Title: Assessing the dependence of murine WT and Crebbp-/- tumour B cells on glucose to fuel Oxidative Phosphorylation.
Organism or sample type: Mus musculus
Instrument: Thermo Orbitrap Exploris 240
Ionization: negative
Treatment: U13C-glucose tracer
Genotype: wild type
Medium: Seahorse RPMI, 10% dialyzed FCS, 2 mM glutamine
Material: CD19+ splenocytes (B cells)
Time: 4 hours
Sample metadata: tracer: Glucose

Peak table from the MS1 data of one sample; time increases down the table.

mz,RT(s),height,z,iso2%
164.984,1262,4.5e4,-,-
165.058,1266,9.9e4,-,-
74.025,1272,9.7e4,-,-
73.030,1274,4.9e5,-,-
165.058,1276,1.1e5,-,-
166.058,1276,5.5e4,-,-
313.286,1277,6.1e4,-,-
74.025,1278,9.3e4,-,-
106.041,1282,1.3e5,-,-
74.025,1283,7.7e4,-,-
169.098,1284,7.1e5,-,-
73.030,1284,5.1e5,-,-
166.059,1286,3.5e4,-,-
76.988,1290,5.4e4,-,-
74.025,1291,8.2e4,-,-
165.058,1294,1.1e5,-,-
237.124,1300,7.1e5,-,-
169.098,1300,7.0e5,-,-
149.108,1302,7.0e5,-,-
166.050,1302,3.8e4,-,-
106.041,1304,1.6e5,-,-
149.108,1307,6.7e5,-,-
73.030,1313,5.0e5,-,-
165.058,1313,1.2e5,-,-
106.041,1315,3.1e5,-,-
83.025,1315,9.2e4,-,-
149.108,1318,6.7e5,-,-
74.025,1322,9.1e4,-,-
74.025,1325,9.1e4,-,-
149.108,1328,6.7e5,-,-
79.957,1333,7.5e4,-,-
74.025,1336,9.2e4,-,-
166.058,1340,6.5e4,-,-
165.058,1342,1.1e5,-,-
76.988,1343,5.8e4,-,-
74.025,1351,8.3e4,-,-
106.041,1356,1.6e5,-,-
237.124,1359,6.9e5,-,-
74.025,1365,8.6e4,-,-
106.041,1371,1.3e5,-,-
74.025,1373,8.6e4,-,-
